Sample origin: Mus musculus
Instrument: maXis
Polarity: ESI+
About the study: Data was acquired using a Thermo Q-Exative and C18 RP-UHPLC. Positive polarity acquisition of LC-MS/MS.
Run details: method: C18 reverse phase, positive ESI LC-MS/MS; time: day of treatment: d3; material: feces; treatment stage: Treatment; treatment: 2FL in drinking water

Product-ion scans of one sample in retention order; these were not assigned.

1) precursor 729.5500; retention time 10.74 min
weak (≤ 25 %):
725.8703 683.5019 504.3563 445.2982 424.2890 417.7887 417.2838 375.2552 115.0832
strong (> 25 %):
726.5242 683.1678 682.8362 682.4997 682.1616 679.4948 621.4481 505.3622 467.3316 447.3145 446.3072 438.8112 389.2725

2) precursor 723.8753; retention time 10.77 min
weak (≤ 25 %):
668.8321 562.3976 525.3856 467.3340 447.3181 388.2667 380.2630 186.1331
strong (> 25 %):
682.4999 682.1664 668.4937 668.1640 667.8265 667.4933 533.3771 504.3501 475.3354 446.3098 417.2876 351.2408 342.2437 117.0955

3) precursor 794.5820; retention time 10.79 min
weak (≤ 25 %):
781.5646 751.7907 746.2159 745.8797 745.5443 737.5411 730.8770 717.5477 716.8685 682.8529 682.4983 668.5036 667.4888 641.4669 599.4133 548.4023 467.3391 439.8129 389.2721 117.0966 87.0495
strong (> 25 %):
794.5834

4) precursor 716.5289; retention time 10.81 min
weak (≤ 25 %):
709.5106 679.4982 668.4971 668.1567 667.8243 667.4883 651.4687 540.3843 511.3676 477.3306 453.3202 447.3211 438.3106 424.2936 419.2857 409.2884 395.2707 389.2760 366.2505 337.2279 175.1428
strong (> 25 %):
716.5284

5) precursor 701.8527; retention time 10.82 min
weak (≤ 25 %):
699.9895 696.2242 683.1888 682.8342 682.5046 682.2442 682.1686 667.8206 547.3910 525.3918 503.3477 460.3351 447.3207 402.2780 389.2733 373.2560 351.2482 233.1890 158.9746 115.0825 99.0859
strong (> 25 %):
701.8501

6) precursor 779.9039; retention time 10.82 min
weak (≤ 25 %):
732.1999 731.8707 731.5306 731.2061 730.8719 725.5113 716.5282 716.1935 701.8585 668.4906 668.1641 667.8198 667.4876 660.4671 490.3482 467.3275 446.3016 439.3067 438.3109 403.2748 165.1122
strong (> 25 %):
779.9044

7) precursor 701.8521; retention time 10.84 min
weak (≤ 25 %):
682.4990 682.1809 681.9990 679.4991 665.4771 505.3612 496.8597 491.3445 460.3243 447.3215 438.8177 438.3103 429.3033 409.7994 402.7829 402.2851 389.2741 380.2667 375.2603 351.2437 117.0976
strong (> 25 %):
701.8528

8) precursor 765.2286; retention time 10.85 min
weak (≤ 25 %):
737.5352 717.8589 717.5303 717.2026 716.8645 716.5269 716.1909 621.4672 563.4139 518.3726 496.3581 468.8331 467.3415 445.3020 438.2960 424.3015 424.2915 395.7805 395.2708 381.2546 245.1696
strong (> 25 %):
765.2288

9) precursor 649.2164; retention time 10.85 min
weak (≤ 25 %):
647.4681 634.2661 541.3738 540.3743 497.3539 491.8302 483.8317 475.3336 446.3179 445.2959 425.2877 418.2775 417.2789 410.2657 396.2654 373.2424 343.2388 177.1278 108.0919 99.0912 87.0501
strong (> 25 %):
649.2185

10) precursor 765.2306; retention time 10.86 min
weak (≤ 25 %):
763.2544 760.6351 745.5466 717.1957 716.8619 716.5269 716.1955 701.5204 667.8268 511.3630 468.3245 460.3153 431.2990 417.7825 395.2747 380.2670 366.2469 314.2026 233.1824 117.0994 87.0490
strong (> 25 %):
765.2308

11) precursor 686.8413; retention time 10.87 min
weak (≤ 25 %):
683.5107 683.1785 670.9911 668.1586 667.8304 667.4899 621.4554 554.4056 505.3751 496.8639 496.3680 487.3698 467.3357 447.3195 438.3042 409.2932 389.2733 380.2679 379.2598 233.1917 117.0988
strong (> 25 %):
686.8405

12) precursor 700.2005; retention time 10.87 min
strong (> 25 %):
697.5044 697.2519 697.1845 697.0034 696.7451 679.5010 665.4784 621.4517 607.4377 563.4081 496.3564 467.3391 460.3279 447.3200 438.3125 433.3031 431.8040 431.3034 409.2891 402.2834 389.2700 117.0993

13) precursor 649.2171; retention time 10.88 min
weak (≤ 25 %):
647.4816 598.4096 591.0887 585.4098 576.4007 555.3801 551.3957 549.3762 523.3506 519.3683 467.8365 454.8203 447.3178 446.8076 425.7801 395.2723 374.2604 352.2395 173.1084
strong (> 25 %):
649.2172

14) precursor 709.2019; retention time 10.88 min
weak (≤ 25 %):
707.1793 687.8439 540.3849 503.3491 482.3372 453.3235 438.3139 433.2991 419.2900 389.2723 175.1440
strong (> 25 %):
707.5082 687.5006 687.1786 686.8372 686.5143 668.1632 667.8282 667.4977 447.3178 438.8087 373.2610

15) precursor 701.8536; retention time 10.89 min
weak (≤ 25 %):
679.5054 665.4856 621.4550 505.3640 491.3480 489.3496 467.3342 447.3191 438.8144 438.3126 433.3020 431.3065 409.2896 402.7810 402.2800 389.2740 380.2650 375.2578 373.2587 179.1277 117.0984
strong (> 25 %):
701.8541

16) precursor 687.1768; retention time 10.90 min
weak (≤ 25 %):
685.4940 679.4999 668.1671 667.8245 667.4975 621.4573 583.4229 563.4119 525.3890 505.3628 467.8322 467.3303 447.3192 438.8104 438.3098 409.7932 409.2916 400.2879 380.2663 313.2157 117.0982
strong (> 25 %):
687.1775

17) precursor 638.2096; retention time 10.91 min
weak (≤ 25 %):
628.4279 623.3498 618.8016 572.3936 554.4108 533.8862 518.8759 518.3824 511.3672 449.3228 447.3246 438.3177 419.2954 410.2817 403.2859 388.2537 366.2387 358.2363 301.1854 230.9936 175.1467
strong (> 25 %):
638.2106

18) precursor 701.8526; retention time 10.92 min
weak (≤ 25 %):
679.5005 666.4944 621.4469 525.3787 505.3636 496.3588 489.8479 489.3479 467.8458 467.3341 460.3287 447.3213 438.3124 431.3026 409.2906 402.2819 389.2712 380.2697 375.2552 373.2609 344.2365
strong (> 25 %):
701.8539

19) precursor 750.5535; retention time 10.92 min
weak (≤ 25 %):
737.5508 702.8593 702.5175 702.1848 701.8508 701.5191 695.4946 621.4590 533.3837 504.3539 482.3454 460.3205 446.8081 446.3113 433.3008 424.3009 389.2705 359.2450 337.2309 117.0999 115.0828
strong (> 25 %):
750.5526

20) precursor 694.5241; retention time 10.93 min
strong (> 25 %):
605.9416 505.3649 491.3439 489.3510 467.8343 467.3352 460.3293 447.3177 438.8141 438.3118 433.3023 431.3024 402.7893 402.2862 380.2664 375.2560 373.2569 351.2424 342.2347 215.1603 175.1427 117.0976

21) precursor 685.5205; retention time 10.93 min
strong (> 25 %):
682.8378 682.4984 679.4974 621.4560 563.4083 525.3847 496.8571 496.3597 467.8353 467.3351 448.3244 447.3195 438.8149 438.3142 409.2893 389.2704 380.7679 380.2666 351.2444 313.2157 175.1404 117.0984

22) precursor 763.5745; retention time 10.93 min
strong (> 25 %):
760.5516 760.2133 759.8843 717.1907 716.5275 716.2049 679.5061 525.3803 505.3567 497.3506 467.3372 439.3018 438.8116 438.3043 431.2964 410.2766 409.2821 389.2715 388.2565 381.2593 187.1271 157.1325

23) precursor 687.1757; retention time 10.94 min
weak (≤ 25 %):
685.4850 679.4977 667.4957 621.4537 563.4095 525.8832 525.3826 505.3629 496.3569 467.8356 467.3339 448.3207 447.3189 438.3132 409.2913 408.2803 389.2711 380.2672 186.1315 175.1441 117.0970
strong (> 25 %):
687.1766

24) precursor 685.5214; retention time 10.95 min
strong (> 25 %):
682.8336 682.4997 680.5075 679.4953 621.4531 563.4099 525.8754 525.3773 506.3648 505.3602 496.8559 496.3566 467.3335 448.3200 447.3191 438.3148 409.2889 389.2710 380.2668 342.2390 313.2167 117.0977

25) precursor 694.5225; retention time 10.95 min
strong (> 25 %):
692.8403 692.4984 679.4911 518.3669 496.8548 496.3552 467.3351 460.3268 447.3176 438.3171 437.3050 431.8168 431.3043 409.7918 402.2800 389.2725 380.7675 373.2565 331.2324 299.1989 117.0963 115.0804

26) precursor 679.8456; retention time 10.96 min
strong (> 25 %):
621.4523 554.4042 525.3779 505.3613 496.8568 496.3592 467.3315 447.3183 438.3126 410.2892 409.7883 409.2873 389.2715 380.7673 380.2652 371.2595 351.2427 313.2161 233.1913 175.1422 157.1120 117.0987

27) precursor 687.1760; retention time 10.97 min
weak (≤ 25 %):
685.4866 680.4977 679.4957 622.4576 621.4568 563.4083 554.8998 525.3799 505.3626 496.8670 496.3573 467.8380 467.3341 447.3198 438.3122 409.2871 389.2713 380.7682 380.2652 331.2301 233.1877
strong (> 25 %):
687.1761

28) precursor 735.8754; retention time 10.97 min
weak (≤ 25 %):
716.5198 688.8384 688.5185 688.1722 687.8484 687.5099 687.1722 686.8364 686.5134 563.4074 525.3789 477.3286 467.3404 453.3179 424.2933 419.2838 395.2750 389.2708 380.2686 226.9651 172.1162
strong (> 25 %):
735.8763

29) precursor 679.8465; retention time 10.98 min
strong (> 25 %):
563.4086 554.8975 554.3991 525.3808 505.3659 496.8604 496.3558 467.8382 467.3339 448.3290 447.3159 438.8155 438.3116 409.2873 390.2737 389.2698 380.2666 371.2611 351.2412 313.2169 175.1443 117.0972

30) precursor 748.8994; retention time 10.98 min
weak (≤ 25 %):
745.1997 737.5409 702.5204 525.3816 503.3452 489.3474 475.3321 463.3129 460.8353 447.3145 446.3103 438.3138 417.2888 389.2717 175.1412 115.0820
strong (> 25 %):
702.1804 701.8498 701.5165 563.4034 467.3328 409.2912

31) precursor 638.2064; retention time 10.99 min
weak (≤ 25 %):
613.4702 571.0656 568.3987 496.3559 488.3371 469.3273 460.3303 439.2992 426.9575 416.9363 411.2734 410.7688 402.9453 397.9328 388.2655 324.2159 253.1618 177.1159 163.0124 158.9734 87.0493
strong (> 25 %):
638.2089

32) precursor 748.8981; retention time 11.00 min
weak (≤ 25 %):
746.5522 745.8730 737.5372 695.4985 562.3986 489.3477 467.8327 431.2935 380.2633 351.2393 321.2130 175.1416 157.1091
strong (> 25 %):
702.5168 702.1860 701.8499 701.5142 679.4995 504.3516 475.3323 447.3187 389.2703

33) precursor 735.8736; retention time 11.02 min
weak (≤ 25 %):
688.1749 687.8430 687.5049 687.1704 686.8392 593.4117 540.3813 525.3883 505.3628 482.3360 477.3291 467.3380 453.3143 424.7943 419.2811 409.2887 395.2752 389.2752 380.2640 175.1422 99.0853
strong (> 25 %):
735.8752

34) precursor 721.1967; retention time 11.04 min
weak (≤ 25 %):
718.5220 702.5218 702.1806 701.8514 701.5113 685.7423 679.5059 505.3567 503.3471 496.3634 491.3527 489.3540 461.3333 460.3213 447.3180 429.3215 402.2814 373.2561 273.1971 233.1922 117.0979
strong (> 25 %):
721.1967

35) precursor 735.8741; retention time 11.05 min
weak (≤ 25 %):
733.5208 687.8413 687.5084 687.1721 686.8357 679.4987 563.4023 535.3749 511.3593 496.3502 482.8447 482.3438 477.3282 467.3355 453.8177 453.3140 447.3160 438.3098 409.2916 361.2411 99.0871
strong (> 25 %):
735.8752

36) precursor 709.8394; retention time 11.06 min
weak (≤ 25 %):
708.2686 708.0111 707.7521 707.5173 707.1870 706.5210 706.1800 696.7448 689.1862 688.8416 688.5282 688.1761 687.6219 687.2949 467.8396 437.8075 409.2993
strong (> 25 %):
706.8531 687.8364 687.5069 687.1725 686.8385

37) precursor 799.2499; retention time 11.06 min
weak (≤ 25 %):
783.5552 751.5485 751.2225 750.8901 750.5493 750.2139 735.8705 721.5347 720.8716 688.1741 687.8503 687.5087 687.1763 686.8379 591.4216 576.9100 511.3647 417.8002 417.2846 158.9751 99.0878
strong (> 25 %):
799.2495

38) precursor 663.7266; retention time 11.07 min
weak (≤ 25 %):
661.9154 660.4670 608.7898 599.4255 592.8845 583.9391 533.8922 533.3779 505.3888 496.3655 475.3243 463.3217 441.3086 411.2980 409.2888 387.2556 345.2261 344.2312 322.2224 248.1754 158.9751
strong (> 25 %):
663.7247

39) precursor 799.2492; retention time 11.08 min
weak (≤ 25 %):
794.9375 751.8821 751.2169 750.8874 750.5588 750.2101 736.2185 735.5624 720.8684 687.5114 687.1717 686.8344 605.4531 577.9028 577.4135 519.3503 496.3469 490.3380 468.3410 432.3010 403.2710
strong (> 25 %):
799.2498

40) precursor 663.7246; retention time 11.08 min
weak (≤ 25 %):
661.4921 660.1428 657.9616 643.4514 613.9391 562.9069 551.7231 551.4666 547.3610 496.8651 483.3197 476.3340 467.3244 461.3156 409.2870 403.2659 333.2889 322.1970 158.9716 133.0924 107.9150
strong (> 25 %):
663.7247

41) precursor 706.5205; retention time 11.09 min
weak (≤ 25 %):
703.5188 703.2793 703.0099 702.8390 702.5174 687.8469 687.5072 679.4855 675.2200 674.9667 621.4484 554.3901 505.3675 467.8372 438.8145 438.3130 409.2849 186.1321 115.0785
strong (> 25 %):
706.5190 687.1715 686.8348

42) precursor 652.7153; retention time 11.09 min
weak (≤ 25 %):
650.2575 649.2357 643.9574 591.8945 541.8679 518.3423 505.3532 504.3527 468.3123 461.8041 446.3237 431.2952 424.2980 395.2772 389.2556 388.7602 381.2512 350.2289 330.7170 315.2071 255.1733
strong (> 25 %):
652.7169

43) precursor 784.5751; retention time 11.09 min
weak (≤ 25 %):
741.5668 737.2050 736.5388 736.2033 735.5402 721.5196 721.2103 721.1801 687.4979 687.1543 621.4506 598.4344 569.4048 555.8914 525.8830 439.2973 409.2801 388.2571 335.7286 133.0928
strong (> 25 %):
784.5743 735.8730

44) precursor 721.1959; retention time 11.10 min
weak (≤ 25 %):
679.4966 665.4803 621.4513 608.4342 489.8545 489.3425 467.3268 460.3256 447.3124 438.8125 438.3070 433.2983 431.3010 429.3017 409.2889 402.2789 389.2654 373.2574 335.7243 179.1253 117.0983
strong (> 25 %):
721.1963

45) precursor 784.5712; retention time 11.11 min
weak (≤ 25 %):
782.2211 736.8766 736.5428 736.2131 735.8727 735.7827 735.5350 733.2733 720.8723 720.8424 706.5298 671.9658 440.3083 431.3138 395.2719 333.2157 330.2212 245.1647 226.9686 186.1325 133.0902
strong (> 25 %):
784.5714

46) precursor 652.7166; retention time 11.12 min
weak (≤ 25 %):
649.9768 648.3577 640.3390 619.8298 610.0932 587.4251 541.3729 518.3726 499.3355 497.8365 487.3442 449.2911 441.3113 424.2971 412.2906 410.2869 367.2289 307.2053 235.0305 177.1212 117.1003
strong (> 25 %):
652.7142

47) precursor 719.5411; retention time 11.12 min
strong (> 25 %):
716.5193 547.3906 505.3593 496.8632 496.3489 491.3427 489.3494 467.8336 467.3355 460.8294 460.3212 447.3187 438.8069 438.3049 409.2853 402.2820 389.2707 380.7682 380.2674 375.2522 277.2151 117.0980

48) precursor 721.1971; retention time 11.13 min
weak (≤ 25 %):
679.4958 621.4498 525.3765 505.3584 496.3585 491.3460 489.3470 467.8361 467.3304 460.3267 447.3179 438.3131 433.3001 402.2787 389.2747 380.7664 380.2640 375.2562 313.2146 175.1411 117.0979
strong (> 25 %):
721.1982

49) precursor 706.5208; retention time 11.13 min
weak (≤ 25 %):
687.8428 687.4999 687.1729 686.8411 680.5010 679.4927 674.4720 621.4523 563.4032 554.9000 525.8788 505.3631 496.3538 467.8302 467.3286 447.3170 438.8110 438.3049 409.2877 351.2444 117.0968
strong (> 25 %):
706.5202

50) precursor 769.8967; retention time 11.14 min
weak (≤ 25 %):
750.8891 750.5480 750.2081 722.2010 721.8717 721.5320 721.1955 720.8627 706.1896 640.4506 562.3980 554.4045 504.3367 446.3000 438.3171 431.3003 424.2937 417.7846 417.2942 313.2213 179.1247
strong (> 25 %):
769.8960

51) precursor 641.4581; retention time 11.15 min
weak (≤ 25 %):
638.1987 589.4274 575.4133 568.9318 562.3986 533.3447 521.3538 511.3486 482.3530 468.3161 460.8431 405.1867 395.2681 380.2566 379.2664 330.2217 301.1934 184.9964 165.1139 131.9850 126.0690
strong (> 25 %):
641.4603

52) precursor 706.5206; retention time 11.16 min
weak (≤ 25 %):
687.5074 687.1729 686.8328 679.5010 621.4528 583.4240 563.4056 505.3586 496.8598 496.3559 467.8335 467.3277 447.3169 409.7915 409.2884 389.2718 380.7613 380.2678 371.2613 351.7495 117.0970
strong (> 25 %):
706.5216

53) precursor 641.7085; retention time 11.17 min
weak (≤ 25 %):
639.1287 638.7178 638.4504 605.4253 584.4208 546.8868 498.4056 490.3361 469.2979 436.2983 425.2815 389.2622 373.2597 350.7477 345.2242 327.2458 306.1998 298.9935 221.0370 181.0163 131.0822
strong (> 25 %):
641.7106

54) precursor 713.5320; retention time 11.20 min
strong (> 25 %):
711.8427 711.7563 711.5036 711.2548 554.3971 525.3794 518.3690 496.8532 496.3474 467.3314 460.3255 447.3178 438.3134 433.2980 431.3009 402.7812 402.2793 380.2647 373.2543 266.1952 179.1224 175.1420

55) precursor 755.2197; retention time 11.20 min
weak (≤ 25 %):
736.2025 735.8757 735.5319 711.8257 707.8522 707.5638 707.5201 707.1892 535.3822 511.3659 448.3142 439.3181 424.2975 409.7764 409.2923 380.2669 331.2245 263.2050
strong (> 25 %):
755.2199 706.8541 706.5208 706.1862

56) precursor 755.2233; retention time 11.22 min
weak (≤ 25 %):
736.5441 707.5258 707.1933 706.5223 706.1851 593.4140 583.9253 569.4078 541.3898 540.3831 511.3587 482.8449 467.8249 467.3349 453.8193 438.3074 389.2721 380.2704 361.2392 117.0978
strong (> 25 %):
755.2200 706.8546

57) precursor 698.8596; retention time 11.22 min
strong (> 25 %):
583.4207 554.8972 554.3943 525.8792 525.3812 505.3666 496.3564 468.3440 467.8346 467.3328 447.3187 438.8126 438.3105 409.2894 389.2714 380.2647 351.2450 342.2378 186.1336 175.1435 157.1107 117.0979

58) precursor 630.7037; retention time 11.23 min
weak (≤ 25 %):
628.7289 627.4384 600.7579 598.4164 555.9070 526.3538 483.3215 481.3175 468.8311 446.3097 428.2353 418.2966 389.2670 381.2405 374.2432 329.2619 327.2346 255.0819 219.1500 175.1438 158.9714
strong (> 25 %):
630.7043

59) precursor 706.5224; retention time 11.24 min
weak (≤ 25 %):
679.4961 621.4506 563.4078 554.9005 554.4014 525.8785 525.3766 496.3560 467.8368 467.3326 447.3155 438.3108 409.7885 409.2879 389.2706 380.7711 380.2662 371.2581 351.2414 186.1320 117.0978
strong (> 25 %):
706.5231

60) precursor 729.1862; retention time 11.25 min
weak (≤ 25 %):
727.5037 726.8483 726.2065 725.5402 711.5153 711.0137 708.2342 707.8583 707.5289 707.3048 706.1194 705.8027 700.2476 686.8394 678.7255 678.4868 576.4223 547.4035
strong (> 25 %):
707.1912 706.8553 706.5214 706.1856

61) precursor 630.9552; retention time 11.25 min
weak (≤ 25 %):
628.7800 627.8012 627.3331 626.9497 598.9362 575.4429 562.3936 520.3636 477.9991 465.3231 438.3145 424.2821 392.2493 335.7218 329.3017 158.9714 151.0918 91.9898
strong (> 25 %):
630.9502 453.3168 353.1201 90.9818

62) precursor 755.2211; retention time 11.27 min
weak (≤ 25 %):
736.5269 709.5098 707.5178 707.1891 706.8531 706.5157 706.1874 689.2438 598.4327 540.3926 467.3282 453.3163 448.3147 447.3193 438.8085 424.2943 409.2824 389.2680 366.2486 361.2426 117.0993
strong (> 25 %):
755.2203

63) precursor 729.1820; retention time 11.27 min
weak (≤ 25 %):
727.1926 726.5316 725.8688 725.5570 725.5176 711.5091 711.2704 708.6055 707.8624 707.5219 705.8623 689.4995 687.1684 686.8499 675.4649 447.3094 438.3127 380.2694
strong (> 25 %):
707.1894 706.8518 706.5186 706.1859
